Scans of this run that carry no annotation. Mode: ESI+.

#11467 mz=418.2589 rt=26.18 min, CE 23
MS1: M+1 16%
58.0470  5601
188.8707  6240
202.0892  10000
228.9061  6538
324.9848  5791
412.9909  6401

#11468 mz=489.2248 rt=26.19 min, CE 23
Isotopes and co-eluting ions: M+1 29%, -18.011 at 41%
55.0692  468
84.0132  529
99.0729  434
298.3080  439
304.2376  484
489.2248  10000

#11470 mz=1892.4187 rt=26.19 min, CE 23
303.7250  8130
355.1771  9326
433.1961  8276
499.3495  8057
658.4003  7607
815.5508  8911
823.5449  9795
1373.6708  7622
1429.3127  7344
1633.1409  9316
1781.7538  10000
1808.9834  7671

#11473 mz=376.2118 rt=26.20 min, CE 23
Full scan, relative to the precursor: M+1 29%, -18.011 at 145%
52.9751  5659
59.0245  6440
70.0337  6841
83.1147  5518
88.9781  8848
228.9709  10000
285.3344  7139

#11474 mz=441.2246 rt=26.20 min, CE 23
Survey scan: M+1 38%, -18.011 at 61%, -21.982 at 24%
88.0527  350
392.2244  332
407.4208  356
441.2245  10000

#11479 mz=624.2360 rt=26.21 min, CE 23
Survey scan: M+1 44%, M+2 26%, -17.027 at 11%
66.4429  9775
76.9048  7710
90.4179  8887
108.4037  7817
129.4232  9785
138.2513  8574
147.2601  10000
181.7055  9961
309.1215  8442
372.5419  8779

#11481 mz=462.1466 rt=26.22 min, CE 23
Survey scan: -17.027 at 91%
56.9034  4336
61.9291  4529
76.8998  4944
88.9784  5615
202.0893  10000
228.9708  5610
334.9748  4824
445.1313  4617

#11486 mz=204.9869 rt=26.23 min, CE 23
63.9612  1315
88.9783  3016
96.0287  1303
115.8932  1458
155.0032  1248
202.0893  2705
204.9866  10000

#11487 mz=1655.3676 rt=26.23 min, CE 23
154.5860  7495
156.2583  8657
169.5631  7969
220.1385  8896
237.8653  9014
337.3663  7593
518.5010  9800
1205.4673  8730
1326.5088  10000

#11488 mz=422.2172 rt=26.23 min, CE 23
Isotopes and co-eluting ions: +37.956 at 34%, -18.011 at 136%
57.0795  1534
80.9713  1532
120.1454  1400
202.0776  10000
220.0498  1461
333.2668  1616
341.1319  1807
382.0361  1605

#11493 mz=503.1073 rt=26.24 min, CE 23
87.0871  1873
202.0779  10000
281.0508  3958
299.0627  5391
415.0375  3232
452.7038  1659

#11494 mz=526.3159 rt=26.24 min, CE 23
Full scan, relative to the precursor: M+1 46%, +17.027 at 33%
106.8771  1445
161.0606  1504
202.0784  10000
238.8262  1669

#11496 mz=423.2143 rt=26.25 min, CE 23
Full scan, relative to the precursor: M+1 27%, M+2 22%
71.0856  413
202.0773  2496
267.1620  446
332.7145  465
412.2319  424
423.2142  10000

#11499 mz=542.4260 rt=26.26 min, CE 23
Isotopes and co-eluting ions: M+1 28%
113.9117  2380
157.8741  2284
202.0782  10000
228.9658  2455
267.1388  2119
294.1675  2174
299.8289  2161
346.2626  2156
394.4713  2308
411.4242  2439
476.3483  2448
525.4011  3115

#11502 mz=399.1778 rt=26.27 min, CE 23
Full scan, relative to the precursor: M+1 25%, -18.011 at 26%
52.1678  172
55.6100  189
82.4245  191
85.4359  170
121.7326  179
202.0776  1118
228.9619  191
275.4319  180
279.5189  194
296.5275  174
399.1777  10000

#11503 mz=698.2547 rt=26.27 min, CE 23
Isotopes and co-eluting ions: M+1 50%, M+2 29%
88.9781  2271
162.1660  1766
192.0585  2112
202.0780  10000
275.1913  1818
295.1051  2063
357.7793  2056
673.8271  2062

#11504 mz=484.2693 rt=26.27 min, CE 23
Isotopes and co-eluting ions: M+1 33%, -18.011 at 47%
74.9097  1858
111.9703  1899
113.9992  1876
202.0780  10000
341.1360  1796
381.7987  1643
384.8523  1600
453.4373  1654
484.2753  5444

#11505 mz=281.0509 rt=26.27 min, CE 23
122.9033  1863
145.0953  1703
168.8246  1583
202.0775  10000
228.9671  6597
281.0516  5249

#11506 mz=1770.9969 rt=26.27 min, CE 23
180.6172  1753
198.8726  1732
202.0780  10000
236.1677  2239
417.8913  1963
709.7745  2250
710.0513  2156
960.1042  2400
1159.2040  2052
1293.6785  2494
1367.6670  1948

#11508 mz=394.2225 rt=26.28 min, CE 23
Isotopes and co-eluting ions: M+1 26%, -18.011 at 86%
53.7341  10000
88.9781  9850
95.3452  8355
132.6390  8342
152.5639  8440
167.0831  8727

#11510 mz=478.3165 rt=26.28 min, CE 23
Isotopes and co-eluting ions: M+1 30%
62.0933  8105
66.9158  9199
69.0703  7715
70.0948  8296
228.9624  10000
247.7646  9878
342.9821  8770

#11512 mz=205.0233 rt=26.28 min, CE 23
88.9781  1418
138.1491  1171
153.8490  1160
205.0231  10000

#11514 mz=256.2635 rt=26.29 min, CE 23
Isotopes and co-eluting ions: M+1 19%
256.2632  10000

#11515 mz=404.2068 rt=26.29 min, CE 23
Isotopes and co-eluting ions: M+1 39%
157.9727  8887
163.9611  9058
216.8634  9668
317.0328  9297
357.7620  10000

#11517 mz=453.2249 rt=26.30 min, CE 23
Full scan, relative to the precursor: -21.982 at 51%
50.9229  1359
74.9957  1384
81.9290  1304
84.9685  1321
142.8604  1327
228.9658  1606
290.9280  1454
306.2218  1497
453.2241  10000

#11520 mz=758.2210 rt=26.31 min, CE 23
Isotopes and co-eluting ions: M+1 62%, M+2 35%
127.9088  453
149.0453  1318
167.0554  749
221.0848  1735
225.0430  778
239.0952  1823
281.0507  3389
291.0225  529
295.1045  703
299.0612  10000
341.0182  1433
355.0701  4482
359.0275  3767
415.0363  4443
429.0882  5464
488.7968  515
503.1071  5747
758.2237  565

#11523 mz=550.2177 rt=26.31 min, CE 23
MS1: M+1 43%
74.0410  5762
103.8536  5430
114.8673  6162
228.9667  10000
400.2728  5308

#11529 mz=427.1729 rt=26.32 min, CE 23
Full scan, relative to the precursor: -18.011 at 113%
53.9599  962
61.7129  1099
62.4297  1333
75.3623  1000
184.5240  1271
228.9691  1276
288.3984  1127
427.1738  10000

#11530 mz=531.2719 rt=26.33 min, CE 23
88.9933  1268
116.9069  1472
397.4333  1417
512.8596  1274
531.2730  10000

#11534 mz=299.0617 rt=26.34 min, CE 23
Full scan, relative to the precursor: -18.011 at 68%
115.0993  3759
160.1745  4228
195.9004  3861
225.1272  10000
228.9636  4347
299.0628  5306

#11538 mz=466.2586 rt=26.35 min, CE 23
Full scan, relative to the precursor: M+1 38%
78.9229  8872
83.9274  9727
108.0887  9312
112.9369  10000
228.9704  8867
315.8225  9766
364.7909  8901
370.7263  9609

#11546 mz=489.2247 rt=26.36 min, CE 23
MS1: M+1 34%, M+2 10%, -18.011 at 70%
137.1614  276
202.0893  412
354.7246  276
429.3916  239
489.2252  10000

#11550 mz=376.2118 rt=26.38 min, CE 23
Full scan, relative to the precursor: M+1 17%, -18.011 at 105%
50.0165  8984
57.0058  9019
88.9781  10000
133.0924  8252
200.0085  9131
228.8099  8545
257.9170  9385
290.2094  9766
374.3397  8057

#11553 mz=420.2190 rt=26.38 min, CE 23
52.9969  4785
57.8881  5625
107.0890  4834
126.1281  5088
202.0894  10000
303.9345  5063
304.2988  5200
312.9081  5044

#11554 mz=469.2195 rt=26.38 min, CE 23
61.0054  1068
77.9746  1128
79.9818  1115
88.1083  1027
128.9451  1144
202.0893  2119
345.2152  1417
347.6545  1192
469.2195  10000

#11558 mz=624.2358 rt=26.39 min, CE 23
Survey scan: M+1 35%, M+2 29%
70.6352  9346
177.7074  7559
227.4861  10000
252.6841  9644
465.6858  8154

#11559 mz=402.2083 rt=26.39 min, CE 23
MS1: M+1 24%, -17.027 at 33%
54.9250  9112
84.9206  7747
88.9784  9454
123.0318  10000
177.9323  7824

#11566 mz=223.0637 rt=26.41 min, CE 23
202.0658  2113
207.0332  1247
223.0635  10000

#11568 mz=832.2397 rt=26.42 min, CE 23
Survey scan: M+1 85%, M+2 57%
88.9784  932
98.0496  878
107.9666  791
120.8802  812
221.0845  1930
228.9621  1111
239.0952  1719
281.0512  1501
299.0613  4250
355.0697  10000
394.4576  770
415.0374  1610
429.0882  1675
713.3561  899

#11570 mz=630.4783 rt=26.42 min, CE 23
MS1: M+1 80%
89.0600  5791
124.0230  3384
133.0860  10000
166.1819  3911
249.1325  4529
405.1036  3657
446.4365  3711

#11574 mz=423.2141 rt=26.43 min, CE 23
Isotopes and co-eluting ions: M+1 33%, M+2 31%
57.0017  182
300.6751  192
391.8029  219
423.2140  10000

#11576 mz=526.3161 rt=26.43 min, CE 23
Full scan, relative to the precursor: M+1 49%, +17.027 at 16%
86.9432  9702
111.8401  8315
185.8362  10000
310.3033  8330
352.1540  8008
359.7742  8560

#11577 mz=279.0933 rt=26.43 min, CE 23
94.9696  381
108.9482  384
134.9674  348
142.9211  326
228.9693  483
241.1258  380
279.0931  10000

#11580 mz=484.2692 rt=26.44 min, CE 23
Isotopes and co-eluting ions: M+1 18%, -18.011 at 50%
57.8953  788
88.9552  881
89.0600  1346
102.0613  763
467.3586  1135
484.2750  10000

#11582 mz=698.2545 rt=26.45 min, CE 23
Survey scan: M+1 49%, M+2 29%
91.0572  5054
94.9987  4841
202.0894  10000
228.9666  5503

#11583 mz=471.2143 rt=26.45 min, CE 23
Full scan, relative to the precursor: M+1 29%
182.1953  386
361.7731  439
471.2137  10000

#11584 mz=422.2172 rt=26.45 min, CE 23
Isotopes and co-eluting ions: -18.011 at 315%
73.0088  6309
202.0894  10000
247.8536  5688
269.1423  5889
277.9523  5703

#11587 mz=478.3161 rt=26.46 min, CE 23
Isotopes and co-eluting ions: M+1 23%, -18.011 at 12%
55.4331  7393
63.6930  5605
64.2045  5024
81.5562  5640
85.0762  5566
202.0894  10000
290.4195  5493
440.4038  6289

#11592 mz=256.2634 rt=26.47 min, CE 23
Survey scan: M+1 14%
256.2632  10000

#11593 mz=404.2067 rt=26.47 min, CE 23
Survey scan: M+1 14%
50.0252  10000
58.8940  9414
59.0702  9336
231.0014  9175

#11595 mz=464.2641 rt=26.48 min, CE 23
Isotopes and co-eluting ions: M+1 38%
67.9140  7905
123.8483  7881
237.8688  8408
284.8952  10000
296.3368  8877
458.0746  8760

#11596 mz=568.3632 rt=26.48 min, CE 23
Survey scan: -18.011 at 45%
74.4013  8574
79.2697  8911
79.8396  8447
88.5947  10000
95.1874  7925
95.7834  8076
117.6511  7715
123.3519  7427
143.4216  8799
144.6800  7871
154.5072  9092
161.8104  8306
228.9622  7300
396.7951  8945

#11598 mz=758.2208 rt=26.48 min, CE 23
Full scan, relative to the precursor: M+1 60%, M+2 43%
149.0449  1586
167.0556  1167
202.0893  1164
221.0845  1951
225.0445  742
239.0955  2759
281.0508  4009
299.0615  10000
313.1121  753
341.0183  919
344.8405  617
355.0701  6880
359.0281  4578
415.0367  4583
429.0885  7378
463.1310  616
503.1069  6406
758.2219  1349

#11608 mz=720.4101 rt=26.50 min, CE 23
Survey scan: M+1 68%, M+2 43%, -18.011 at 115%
80.9481  10000
190.4296  7432
195.2161  7646
670.8661  9272

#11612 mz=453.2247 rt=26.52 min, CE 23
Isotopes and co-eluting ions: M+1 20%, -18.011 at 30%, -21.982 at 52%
105.0379  480
125.1374  472
137.0107  512
143.8406  510
269.7575  543
453.2243  10000

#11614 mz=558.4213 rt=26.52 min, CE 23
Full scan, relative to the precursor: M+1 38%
89.0598  4905
99.0163  4343
99.0445  4128
117.0913  4514
129.9373  4258
133.0862  10000
262.7411  5283

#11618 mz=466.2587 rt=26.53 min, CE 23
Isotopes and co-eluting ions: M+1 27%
64.9288  6312
163.8587  6474
174.9909  6125
228.9671  10000
314.2231  5865

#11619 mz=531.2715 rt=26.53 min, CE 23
118.8972  359
133.8353  362
160.0648  401
187.2127  333
372.1862  387
453.7785  423
531.2719  10000

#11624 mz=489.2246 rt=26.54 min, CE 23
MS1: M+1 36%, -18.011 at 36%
52.0571  157
106.9852  149
133.8886  177
202.0893  344
228.9613  164
325.7598  156
418.4153  152
489.2253  10000

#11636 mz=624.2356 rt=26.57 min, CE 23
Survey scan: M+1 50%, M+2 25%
228.9672  10000
248.8548  4651
264.7223  5034
381.7409  4275

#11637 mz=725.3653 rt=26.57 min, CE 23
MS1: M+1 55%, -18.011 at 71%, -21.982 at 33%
130.8724  355
147.0007  276
201.9494  330
373.2166  270
725.3652  10000

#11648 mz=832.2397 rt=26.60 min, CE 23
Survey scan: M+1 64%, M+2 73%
93.9643  623
149.0448  887
202.0892  1198
217.1629  699
221.0847  1464
228.0560  630
228.9590  831
228.9714  938
281.0514  1256
299.0621  2583
355.0694  10000
359.0284  828
415.0377  1085
429.0876  662
503.1068  695
705.0856  640

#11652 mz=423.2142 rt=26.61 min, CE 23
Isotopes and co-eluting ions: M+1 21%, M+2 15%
110.0405  119
121.1326  121
152.9097  122
173.1424  131
228.9695  151
332.0538  116
423.2139  10000

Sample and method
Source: Homo sapiens
Acquired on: Thermo Orbitrap Exploris 240
Study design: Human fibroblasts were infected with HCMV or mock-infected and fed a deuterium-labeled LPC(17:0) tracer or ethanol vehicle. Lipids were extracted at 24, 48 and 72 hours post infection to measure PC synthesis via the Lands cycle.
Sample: strain: HFF-hTERT fibroblasts; material: cultured fibroblast cells; treatment: mock infection; time: 24 hours post infection
Project: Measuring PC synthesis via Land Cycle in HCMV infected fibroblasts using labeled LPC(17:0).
